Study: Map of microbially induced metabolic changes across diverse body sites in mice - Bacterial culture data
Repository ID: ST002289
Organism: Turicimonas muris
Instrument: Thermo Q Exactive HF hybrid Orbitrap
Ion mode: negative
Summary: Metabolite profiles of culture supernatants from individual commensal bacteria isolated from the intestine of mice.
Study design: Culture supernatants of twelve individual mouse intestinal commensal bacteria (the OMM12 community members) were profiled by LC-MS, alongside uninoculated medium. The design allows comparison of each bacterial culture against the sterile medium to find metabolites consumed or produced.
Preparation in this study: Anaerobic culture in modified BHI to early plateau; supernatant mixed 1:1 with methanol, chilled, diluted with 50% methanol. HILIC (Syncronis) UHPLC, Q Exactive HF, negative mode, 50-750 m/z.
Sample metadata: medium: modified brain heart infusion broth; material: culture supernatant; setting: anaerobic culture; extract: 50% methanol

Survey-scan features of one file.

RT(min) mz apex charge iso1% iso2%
6.31 314.134 3.1e4 - - -
6.31 112.978 2.6e4 - - -
6.31 112.995 2.6e4 - - -
6.31 112.960 2.2e4 - - -
6.31 262.910 1.2e4 - - -
6.32 394.194 2.5e4 - - -
6.32 510.905 2.2e4 - - -
6.32 100.933 1.7e4 - - -
6.32 219.983 1.4e4 - - -
6.32 384.152 1.2e4 - - -
6.33 358.957 9.6e4 - - -
6.33 426.944 6.4e4 1 8 -
6.33 192.928 4.6e4 - - -
6.33 494.153 3.7e4 1 23 -
6.33 396.889 3.5e4 - - -
6.33 316.165 2.7e4 - - -
6.33 360.972 2.1e4 - - -
6.33 249.804 2.0e4 - - -
6.33 423.944 1.6e4 - - -
6.33 179.879 1.5e4 - - -
6.33 344.217 1.3e4 - - -
6.33 396.893 1.3e4 - - -
6.33 460.881 1.1e4 - - -
6.34 299.918 2.9e4 - - -
6.34 113.010 2.6e4 - - -
6.34 355.957 2.5e4 - - -
6.34 112.975 2.4e4 - - -
6.34 578.892 1.8e4 - - -
6.34 646.879 1.3e4 - - -
6.34 300.119 1.1e4 - - -
6.35 469.898 5.1e4 - - -
6.35 546.837 3.3e4 - - -
6.35 359.182 3.0e4 - - -
6.35 562.918 2.9e4 - - -
6.35 112.964 2.7e4 3 28 -
6.35 113.989 2.6e4 - - -
6.35 324.906 2.5e4 - - -
6.35 235.119 2.4e4 - - -
6.35 402.911 1.5e4 - - -
6.35 113.307 1.5e4 - - -
6.35 112.665 1.4e4 - - -
6.35 491.931 1.3e4 - - -
6.35 664.869 1.2e4 - - -
6.36 279.108 8.7e4 - - -
6.36 724.869 7.7e4 - - -
6.36 331.001 2.8e4 - - -
6.36 666.838 2.5e4 - - -
6.36 578.866 1.7e4 - - -
6.36 630.905 1.7e4 - - -
6.36 427.169 1.4e4 - - -
6.36 359.960 1.2e4 - - -
6.36 108.006 1.2e4 - - -
6.36 409.309 1.2e4 - - -
6.37 740.843 7.7e4 1 12 -
6.37 494.931 3.9e4 - - -
6.37 392.894 3.2e4 - - -
6.37 424.935 1.6e4 - - -
6.37 602.052 1.6e4 - - -
6.37 698.862 1.6e4 - - -
6.37 734.825 1.3e4 - - -
6.37 178.050 1.0e4 - - -
6.38 557.257 5.8e4 1 31 -
6.38 422.937 3.3e4 - - -
6.38 562.140 2.1e4 - - -
6.38 423.944 1.9e4 - - -
6.38 234.100 1.9e4 - - -
6.38 622.841 1.7e4 - - -
6.38 428.959 1.5e4 - - -
6.38 332.999 1.3e4 - - -
6.38 462.181 1.1e4 - - -
6.39 334.918 7.0e4 - - -
6.39 333.924 5.1e4 - - -
6.39 598.850 4.8e4 - - -
6.39 159.869 3.7e4 - - -
6.39 328.902 2.8e4 - - -
6.39 625.244 2.2e4 1 33 -
6.39 606.867 2.1e4 - - -
6.39 146.908 1.7e4 - - -
6.39 732.856 1.7e4 - - -
6.39 706.850 1.5e4 - - -
6.39 725.873 1.3e4 - - -
6.40 530.863 7.9e4 - - -
6.40 426.166 7.3e4 - - -
6.40 605.872 3.4e4 1 41 -
6.40 395.892 3.1e4 - - -
6.40 367.905 2.4e4 - - -
6.40 682.811 2.2e4 - - -
6.40 435.892 1.4e4 - - -
6.42 402.905 5.3e4 1 10 -
6.42 657.886 1.7e4 - - -
6.42 551.281 1.6e4 - - -
6.43 369.176 4.0e4 1 21 -
6.43 112.975 3.2e4 3 37 -
6.43 112.995 3.1e4 - - -
6.43 112.993 3.0e4 - - -
6.43 522.912 2.4e4 - - -
6.43 248.887 1.5e4 - - -
6.43 92.007 1.3e4 - - -
6.43 464.876 1.2e4 - - -
6.43 442.140 1.1e4 - - -
6.43 437.163 1.1e4 - - -
6.43 316.843 1.0e4 - - -
6.44 180.875 7.9e4 1 8 -
6.44 688.830 6.1e4 1 13 -
6.44 556.046 1.7e4 - - -
6.44 229.118 1.5e4 - - -
6.44 112.696 1.5e4 - - -
6.44 348.118 1.5e4 - - -
6.44 542.244 1.4e4 - - -
6.44 485.872 1.4e4 - - -
6.44 112.665 1.3e4 - - -
6.44 113.275 1.3e4 - - -
6.44 328.906 1.1e4 - - -
6.45 84.990 9.7e4 - - -
6.45 192.928 4.0e4 - - -
6.45 123.911 3.7e4 - - -
6.45 614.824 3.4e4 - - -
6.45 112.978 2.9e4 - - -
6.45 112.991 2.8e4 - - -
6.45 112.995 2.5e4 - - -
6.45 112.993 2.5e4 - - -
6.45 334.924 2.3e4 - - -
6.45 249.033 1.9e4 - - -
6.45 470.899 1.6e4 - - -
6.45 181.018 1.4e4 - - -
6.45 399.090 1.2e4 - - -
6.45 317.052 1.1e4 - - -
6.46 620.843 1.0e5 1 12 -
6.46 102.948 9.3e4 - - -
6.46 470.892 4.9e4 - - -
6.46 401.911 4.7e4 - - -
6.46 287.970 2.7e4 - - -
6.46 568.829 2.5e4 - - -
6.46 350.892 2.4e4 - - -
6.46 554.853 2.3e4 - - -
6.46 486.866 2.1e4 - - -
6.46 224.998 1.8e4 - - -
6.46 330.898 1.3e4 - - -
6.47 266.931 5.8e4 - - -
6.47 420.072 3.5e4 - - -
6.47 112.996 2.4e4 - - -
6.47 165.902 1.2e4 - - -
6.47 391.207 1.1e4 - - -
6.48 113.011 2.6e4 - - -
6.48 196.022 1.6e4 - - -
6.48 398.885 1.3e4 - - -
6.48 251.803 1.3e4 - - -
6.49 112.978 3.6e4 - - -
6.49 163.060 3.5e4 - - -
6.49 112.975 2.9e4 - - -
6.49 306.156 2.2e4 - - -
6.49 553.859 1.4e4 - - -
6.49 352.161 1.4e4 - - -
6.50 94.980 4.4e4 - - -
6.50 112.960 2.4e4 - - -
6.50 704.804 2.2e4 - - -
6.50 327.905 2.1e4 - - -
6.50 427.181 1.5e4 - - -
6.50 180.927 1.4e4 - - -
6.50 130.963 1.2e4 - - -
6.50 112.665 1.1e4 - - -
6.50 436.166 1.1e4 - - -
6.51 162.968 1.2e4 - - -
6.51 181.881 1.0e4 - - -
6.52 300.191 5.5e4 1 17 -
6.52 365.056 4.3e4 1 14 -
6.52 123.911 4.2e4 - - -
6.52 488.059 2.9e4 - - -
6.52 433.043 2.6e4 - - -
6.52 368.178 2.4e4 - - -
6.52 501.030 1.8e4 - - -
6.52 319.051 1.5e4 - - -
6.52 313.043 1.1e4 - - -
6.53 192.928 4.2e4 - - -
6.53 129.962 2.8e4 - - -
6.53 534.065 2.8e4 - - -
6.53 112.960 2.5e4 - - -
6.53 185.056 1.8e4 - - -
6.53 625.333 1.7e4 - - -
6.54 279.134 4.0e4 1 23 -
6.54 417.885 1.1e4 - - -
6.54 449.017 1.1e4 - - -
6.55 410.863 9.4e4 - - -
6.55 265.936 3.5e4 - - -
6.55 500.842 2.9e4 - - -
6.55 112.975 2.5e4 - - -
6.55 113.010 2.3e4 - - -
6.55 636.817 2.3e4 - - -
6.55 327.133 1.9e4 - - -
6.55 347.121 1.9e4 - - -
6.55 190.842 1.2e4 - - -
6.55 562.811 1.0e4 - - -
6.56 129.975 3.0e4 - - -
6.56 355.161 2.3e4 - - -
6.56 98.906 1.4e4 - - -
6.56 282.905 1.3e4 - - -
6.56 504.033 1.2e4 - - -
6.56 400.086 1.1e4 - - -
6.56 630.798 1.1e4 - - -
6.57 179.055 6.5e4 - - -
6.57 112.995 2.5e4 - - -
6.57 364.868 1.4e4 - - -
6.57 234.831 1.1e4 - - -
6.58 466.077 6.4e4 - - -
6.58 268.177 2.7e4 - - -
6.58 266.937 1.2e4 - - -
6.59 280.907 8.5e4 - - -
6.59 342.875 6.1e4 - - -
6.59 478.850 5.1e4 - - -
6.59 281.110 4.6e4 - - -
6.59 226.064 2.8e4 - - -
6.59 352.085 2.6e4 - - -
6.59 256.093 2.3e4 - - -
6.59 256.919 2.1e4 - - -
6.59 349.098 2.0e4 - - -
6.59 550.038 1.7e4 - - -
6.59 426.836 1.4e4 - - -
6.61 123.911 3.5e4 - - -
6.62 102.948 1.0e5 - - -
6.62 397.244 2.9e4 - - -
6.62 112.978 2.3e4 - - -
6.62 418.879 2.2e4 - - -
6.62 113.011 2.1e4 - - -
6.62 432.855 1.8e4 - - -
6.62 112.665 1.5e4 - - -
6.62 113.307 1.5e4 - - -
6.62 389.145 1.1e4 - - -
6.63 130.957 9.1e4 - - -
6.63 414.064 3.0e4 - - -
6.63 112.995 2.1e4 - - -
6.63 397.097 2.0e4 - - -
6.63 330.202 1.9e4 - - -
6.63 194.891 1.6e4 - - -
6.63 198.944 1.5e4 - - -
6.63 349.897 1.2e4 - - -
6.63 594.840 1.2e4 - - -
6.63 618.026 1.1e4 - - -
6.64 329.110 5.0e4 - - -
6.64 315.098 1.5e4 - - -
6.65 390.879 8.1e4 - - -
6.65 226.801 6.1e4 - - -
6.65 316.873 4.9e4 - - -
6.65 458.866 4.5e4 - - -
6.65 376.902 4.0e4 - - -
6.65 324.888 3.8e4 - - -
6.65 384.860 3.8e4 - - -
6.65 256.901 3.6e4 - - -
6.65 338.865 2.9e4 - - -
6.65 186.917 2.7e4 - - -
6.65 226.799 2.4e4 - - -
6.65 474.839 2.1e4 - - -
6.65 392.876 1.8e4 - - -
6.65 318.870 1.3e4 - - -
6.66 136.909 9.6e4 - - -
6.66 247.111 8.6e4 - - -
6.66 182.896 7.2e4 - - -
6.66 120.927 6.7e4 - - -
6.66 292.805 6.6e4 - - -
6.66 144.967 4.6e4 - - -
6.66 248.886 4.6e4 - - -
6.66 94.907 4.4e4 - - -
6.66 404.774 2.8e4 - - -
6.66 414.803 2.2e4 - - -
6.66 420.748 2.1e4 - - -
6.66 310.776 1.9e4 - - -
6.66 308.779 1.6e4 - - -
6.66 100.933 1.5e4 - - -
6.67 236.844 4.3e4 - - -
6.67 163.846 2.8e4 - - -
6.67 355.161 2.6e4 - - -
6.67 286.139 1.8e4 - - -
6.67 305.069 1.6e4 - - -
6.67 297.100 1.3e4 - - -
6.67 418.751 1.1e4 - - -
6.68 302.744 7.4e4 - - -
6.68 382.719 6.4e4 - - -
6.68 380.030 6.3e4 - - -
6.68 183.834 3.6e4 - - -
6.68 456.652 3.5e4 - - -
6.68 478.617 3.5e4 - - -
6.68 464.640 3.5e4 - - -
6.68 590.539 2.9e4 - - -
6.68 138.906 2.8e4 - - -
6.68 304.741 2.6e4 - - -
6.68 182.834 2.4e4 - - -
6.68 218.800 1.9e4 - - -
6.68 336.713 1.8e4 - - -
6.68 497.675 1.8e4 - - -
6.68 199.751 1.6e4 - - -
6.68 472.625 1.6e4 - - -
6.68 199.856 1.6e4 - - -
6.68 650.494 1.4e4 - - -
6.68 432.638 1.4e4 - - -
6.68 492.593 1.3e4 - - -
6.69 164.838 1.1e5 - - -
6.69 112.896 9.8e4 - - -
6.69 444.672 8.3e4 - - -
6.69 170.854 6.9e4 - - -
6.69 358.706 6.9e4 - - -
6.69 476.620 4.4e4 - - -
6.69 166.834 4.2e4 - - -
6.69 242.789 2.9e4 - - -
6.69 220.797 2.6e4 - - -
6.69 406.681 2.3e4 - - -
6.69 321.074 2.2e4 - - -
6.69 362.700 2.1e4 - - -
6.69 391.137 2.0e4 - - -
6.69 553.905 1.7e4 - - -
6.69 338.710 1.6e4 - - -
6.69 513.648 1.2e4 - - -
6.69 267.847 1.1e4 - - -
6.70 80.975 9.9e4 - - -
6.70 388.710 7.7e4 - - -
6.70 360.703 5.4e4 - - -
6.70 446.669 5.4e4 - - -
6.70 504.627 4.9e4 - - -
6.70 520.601 4.7e4 - - -
6.70 416.664 4.6e4 - - -
6.70 474.622 4.0e4 - - -
6.70 574.565 3.8e4 - - -
6.70 560.589 3.6e4 - - -
6.70 592.536 3.1e4 - - -
6.70 420.658 2.5e4 - - -
6.70 180.859 2.2e4 - - -
6.70 240.792 2.2e4 - - -
6.70 290.765 1.7e4 - - -
6.70 205.886 1.6e4 - - -
6.70 374.679 1.4e4 - - -
6.70 170.855 1.3e4 - - -
6.70 694.476 1.3e4 - - -
6.70 174.860 1.3e4 - - -
6.70 608.510 1.2e4 - - -
6.70 136.894 1.1e4 - - -
6.70 620.544 1.1e4 - - -
6.71 300.747 1.0e5 - - -
6.71 460.646 9.1e4 - - -
6.71 458.649 7.8e4 - - -
6.71 298.750 7.4e4 - - -
6.71 404.684 6.4e4 - - -
6.71 516.607 5.9e4 - - -
6.71 576.562 5.9e4 - - -
6.71 578.559 5.7e4 - - -
6.71 398.693 5.4e4 - - -
6.71 437.988 5.3e4 - - -
6.71 418.661 5.2e4 - - -
6.71 462.643 5.1e4 - - -
6.71 500.633 4.6e4 - - -
6.71 356.709 3.6e4 - - -
6.71 534.578 3.5e4 - - -
6.71 332.749 3.4e4 - - -
6.71 440.678 3.4e4 - - -
6.71 197.755 3.1e4 - - -
6.71 414.667 3.0e4 - - -
6.71 594.533 2.7e4 - - -
6.71 532.581 2.6e4 - - -
6.71 230.809 2.5e4 - - -
6.71 558.591 2.4e4 - - -
6.71 138.859 2.3e4 - - -
6.71 636.518 2.2e4 - - -
6.71 514.610 2.1e4 - - -
6.71 211.873 1.9e4 - - -
6.71 394.006 1.9e4 - - -
6.71 184.831 1.8e4 - - -
6.71 323.075 1.8e4 - - -
6.71 497.943 1.7e4 - - -
6.71 348.723 1.6e4 - - -
6.71 238.841 1.6e4 - - -
6.71 652.492 1.6e4 - - -
6.71 478.148 1.4e4 - - -
6.71 610.507 1.4e4 - - -
6.71 434.761 1.3e4 - - -
6.71 550.552 1.2e4 - - -
6.71 92.007 1.2e4 - - -
6.71 572.568 1.1e4 - - -
6.71 439.716 1.1e4 - - -
6.71 213.870 1.1e4 - - -
6.71 654.489 1.1e4 - - -
6.72 288.767 1.0e5 - - -
6.72 378.033 1.0e5 1 12 -
6.72 228.812 9.5e4 - - -
6.72 518.604 7.9e4 - - -
6.72 442.675 7.5e4 - - -
6.72 214.835 7.2e4 - - -
6.72 346.726 7.1e4 - - -
6.72 156.877 4.5e4 - - -
6.72 112.963 4.3e4 - - -
6.72 221.902 4.1e4 - - -
6.72 274.791 4.1e4 - - -
6.72 136.861 3.7e4 - - -
6.72 495.947 3.4e4 - - -
6.72 324.932 2.4e4 - - -
6.72 164.796 2.3e4 - - -
6.72 506.624 2.2e4 - - -
6.72 178.858 1.9e4 - - -
6.72 498.636 1.8e4 - - -
6.72 382.027 1.8e4 - - -
6.72 434.635 1.7e4 - - -
6.72 490.596 1.6e4 - - -
6.72 223.899 1.5e4 - - -
6.72 120.928 1.5e4 - - -
